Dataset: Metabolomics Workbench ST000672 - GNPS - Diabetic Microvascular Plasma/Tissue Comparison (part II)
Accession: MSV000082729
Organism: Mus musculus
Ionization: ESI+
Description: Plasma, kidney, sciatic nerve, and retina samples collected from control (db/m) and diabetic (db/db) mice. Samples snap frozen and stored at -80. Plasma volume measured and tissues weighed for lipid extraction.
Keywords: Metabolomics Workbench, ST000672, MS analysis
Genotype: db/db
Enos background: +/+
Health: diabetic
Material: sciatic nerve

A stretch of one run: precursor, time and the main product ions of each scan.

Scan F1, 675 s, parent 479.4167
88.1139 999
89.1173 261

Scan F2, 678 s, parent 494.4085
60.0837 33
88.1134 87
102.1287 999
103.1321 498
104.1326 56
339.2854 91
420.4200 73
437.4664 23
477.4775 92
494.4136 764

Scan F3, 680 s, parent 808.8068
184.0735 22
257.2480 25
535.5419 999
563.5771 42
628.5953 21
749.5026 22
790.6570 37
808.8080 542

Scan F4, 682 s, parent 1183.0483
575.5071 15
577.5126 11
599.5021 55
601.5167 178
603.5309 140
605.5497 51
627.5322 9
629.5496 15
631.5622 8
855.7466 10
865.7560 13
881.7527 101
883.7713 285
885.7812 99
909.7817 49
911.7938 6
1166.0234 47
1183.0500 999

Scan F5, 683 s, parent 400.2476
74.0997 26
88.1134 999
102.1289 32
121.0627 25
165.0958 27
271.1568 131
327.0808 39
339.9893 31
341.1993 21
383.1939 44
383.2742 152
400.2486 453

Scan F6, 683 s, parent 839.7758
184.0745 133
656.5688 200
656.6229 128
762.4840 175
762.5180 108
766.7469 999
774.5485 114
780.5477 148
780.5903 122
780.6131 207
780.6497 119
792.5540 120

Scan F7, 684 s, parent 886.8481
184.0735 430
563.5797 24
587.5035 130
587.5763 381
589.5196 167
589.5908 616
599.5073 51
601.5151 124
613.5889 40
869.7499 47
869.8243 103
886.8497 999

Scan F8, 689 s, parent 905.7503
577.5192 7
578.5181 11
603.5345 60
604.5354 113
605.5475 102
606.5505 167
607.5612 7
608.5648 9
623.4979 14
625.5125 6
632.5634 14
888.8087 8
902.8792 9
905.7569 999

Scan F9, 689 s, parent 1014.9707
575.5027 48
601.5186 95
603.5338 486
629.5495 23
631.5648 149
659.5950 27
687.6285 157
713.6441 52
715.6589 999
717.6751 153
741.6734 39
743.6907 32
997.9138 112
1011.7000 22

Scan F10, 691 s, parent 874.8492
184.0736 66
263.2371 31
573.4885 41
575.5018 999
576.5038 51
577.5172 765
601.5175 898
603.5316 228
689.6428 172
857.7560 160

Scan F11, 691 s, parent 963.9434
549.4877 34
550.4858 50
577.5176 561
578.5216 786
605.5495 110
606.5522 183
661.6112 109
662.6135 239
663.6266 416
664.6306 882
689.6423 425
690.6461 999
691.6580 27
692.6582 67
718.6778 24
881.7540 41
946.8871 33
960.8293 34

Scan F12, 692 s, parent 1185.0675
575.5021 27
577.5144 21
601.5166 111
603.5323 184
605.5505 105
629.5505 13
631.5646 23
857.7524 16
883.7745 122
885.7874 257
887.8049 51
911.8062 62
913.8246 5
1168.0411 62
1185.0696 999

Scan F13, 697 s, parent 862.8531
519.5139 15
533.5277 26
535.5448 20
547.5424 25
561.5594 112
563.5023 128
563.5750 662
565.5146 62
575.5033 85
575.5737 23
577.5178 66
589.5180 120
589.5893 428
591.5347 27
591.6064 107
603.5331 47
761.5880 26
845.8248 25
862.8516 999

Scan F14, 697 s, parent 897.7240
184.0734 79
207.9986 75
597.4827 146
598.4875 248
599.5002 530
600.5074 999
601.5192 123
602.5209 278
712.6279 69
880.7413 540

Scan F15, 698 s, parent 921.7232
88.1134 17
566.5557 6
579.5345 10
580.5336 15
592.5712 9
593.5909 7
594.5848 10
605.5544 5
606.5520 11
619.6002 27
620.6030 83
621.6208 29
622.6156 63
647.6312 55
648.6359 145
738.6386 5
836.6796 22
904.8774 43
921.7274 999

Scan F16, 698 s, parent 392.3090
57.0737 23
71.0878 30
113.1330 21
121.0281 20
149.0235 999
150.0271 510
167.0343 122
168.0379 63
279.1607 33
280.1629 65

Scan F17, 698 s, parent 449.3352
59.0634 461
88.1141 40
89.1149 17
102.1281 39
356.0599 10
368.3391 20
389.2638 14
449.3358 999

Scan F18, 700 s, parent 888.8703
184.0720 122
547.5453 31
561.5577 33
563.5726 26
575.5005 130
587.4977 60
587.5753 133
588.5077 42
589.5147 999
589.5912 767
590.5189 46
591.5336 529
591.6088 408
601.5174 494
603.5300 324
603.6099 32
615.5322 108
615.6032 75
617.6218 223
689.6490 44
703.6592 186
801.5462 33
830.6512 32
853.7371 39
871.7639 128
871.8388 51

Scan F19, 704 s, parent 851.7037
549.4867 22
550.4891 34
551.4999 213
552.5046 376
576.5070 24
577.5170 500
578.5206 999
578.5912 31
580.5305 25

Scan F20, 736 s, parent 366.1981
88.1135 497
201.0459 118
279.0933 999
279.1808 26
366.2027 274

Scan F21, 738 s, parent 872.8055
184.0733 874
573.4864 442
575.5018 999
577.5165 104
599.5016 555
601.5174 376
687.6269 219
855.7410 321
869.9219 72

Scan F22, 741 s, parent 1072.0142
573.4874 18
574.4873 20
576.5031 5
601.5170 64
602.5199 80
771.7184 42
772.7225 114
773.7345 49
774.7385 126
776.7585 6
798.7365 13
799.7512 11
800.7549 34
1054.9766 32
1072.0040 999

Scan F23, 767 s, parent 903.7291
601.5172 94
602.5213 176
603.5328 517
604.5363 999
605.5480 88
606.5513 156
623.4992 22
886.7892 87
900.9228 29

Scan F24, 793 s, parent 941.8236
59.0634 42
88.1135 5
856.7371 105
881.5778 21
881.7513 29
883.7631 19
941.8236 999

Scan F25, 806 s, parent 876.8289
575.5007 143
576.5060 69
577.5173 999
578.5215 48
579.5294 122
602.5208 56
603.5331 693
605.5461 43
691.6488 35
859.7686 49

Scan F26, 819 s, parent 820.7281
184.0734 16
429.2415 7
430.2450 9
521.4568 63
523.4714 138
547.4702 260
549.4868 213
551.4954 6
575.5024 229
577.5182 17
603.5328 19
634.5840 6
635.5889 28
661.6119 8
705.6733 12
733.5564 12
743.6237 17
761.6270 7
762.5895 33
785.6677 8
803.6935 23
820.7360 999

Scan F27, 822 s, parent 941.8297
59.0633 39
854.5810 7
856.7420 99
881.5997 9
881.7548 22
883.7701 16
941.8267 999

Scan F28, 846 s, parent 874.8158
184.0738 54
263.2375 23
573.4876 34
575.5029 999
576.5058 40
577.5176 736
600.5067 20
601.5184 870
603.5326 193
689.6429 375
839.7423 22
857.7566 146
871.9838 24

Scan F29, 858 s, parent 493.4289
60.0839 27
102.1287 999
103.1318 278

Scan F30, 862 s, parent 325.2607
59.0625 28
84.0829 33
88.1133 999
102.1328 29
127.0900 39
139.0123 34
180.1798 33
181.0584 33
183.0082 28
196.1432 49
199.1432 21
208.1704 86
220.9678 35
223.1086 146
224.1109 52
224.1772 70
238.1548 194
242.1518 34
242.1873 100
264.9923 112
265.0196 24
265.1575 33
266.1873 48
283.1652 76
283.1858 34
308.1587 36
308.1693 38
308.2197 26
308.2542 79
325.2623 797

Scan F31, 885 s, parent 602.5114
88.1137 243
212.1181 44
416.2442 6
417.2601 16
441.3915 12
507.1568 33
525.2242 12
525.9015 6
537.2518 6
542.1866 6
585.4243 6
602.5180 999

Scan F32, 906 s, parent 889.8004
59.0628 25
184.0710 5
589.5181 31
590.5226 68
591.5269 19
592.5397 34
601.5173 17
602.5223 37
603.5345 12
604.5364 28
616.5314 7
690.6526 5
704.6610 48
788.6141 35
802.5403 9
802.6329 7
804.5588 6
829.5411 11
853.5589 23
872.7630 14
889.7955 999

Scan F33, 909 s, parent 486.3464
59.0632 65
88.1137 999
102.1287 148
132.1398 97
321.2064 141
322.2094 40
399.2541 67
401.1590 34
413.2650 605
426.0231 35
451.4066 24
456.3254 132
469.4131 61

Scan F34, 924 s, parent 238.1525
84.0829 59
88.1134 999
98.9768 21
109.0411 23
112.0506 46
137.0339 29
137.1081 21
154.0977 65
155.0804 23
179.0791 34
196.1072 81
196.1440 149
203.0880 27
221.1523 111
238.1537 474

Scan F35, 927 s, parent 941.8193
59.0631 41
88.1136 6
856.7390 75
859.5259 7
881.5854 7
881.6063 8
881.7395 18
881.7734 6
883.7570 15
941.8234 999

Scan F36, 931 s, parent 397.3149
59.0644 321
84.0842 113
88.1142 970
102.1294 677
137.1503 112
155.0330 630
166.1230 176
173.0420 999
209.1310 119
232.9529 240
256.9632 197
258.9403 308
268.1749 112
276.9499 524
277.0099 250
277.0763 296
285.1689 727
292.9942 187
296.1716 118
296.2049 494
310.1805 313
310.2181 325
310.2413 421
313.1903 194
314.1307 170
336.9211 126
336.9621 553
336.9879 377
337.0260 126
337.0981 226
337.2070 615
338.9696 680
339.1508 504
351.3445 180
379.3098 187
380.1860 160

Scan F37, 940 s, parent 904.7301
577.5180 53
602.5204 51
603.5325 562
604.5360 250
605.5456 999
606.5563 36
607.5581 68
631.5613 57
887.7985 47
904.7211 340

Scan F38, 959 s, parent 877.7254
575.5019 76
576.5062 124
577.5182 525
578.5218 999
579.5266 59
580.5353 82
597.4856 27
603.5339 326
604.5365 711
606.5529 37
692.6537 22
860.7757 57
874.9873 23

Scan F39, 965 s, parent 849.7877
549.4869 134
550.4909 253
551.5016 154
552.5054 285
575.5020 456
576.5054 999
577.5179 124
578.5215 238
603.5333 22
604.5384 52
762.5943 36
832.7461 33

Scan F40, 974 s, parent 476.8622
86.0972 389
88.1172 590
254.8983 446
296.9132 241
345.0927 260
356.9317 528
356.9696 132
372.9363 405
398.9666 140
416.9568 143
416.9797 999
459.2836 599
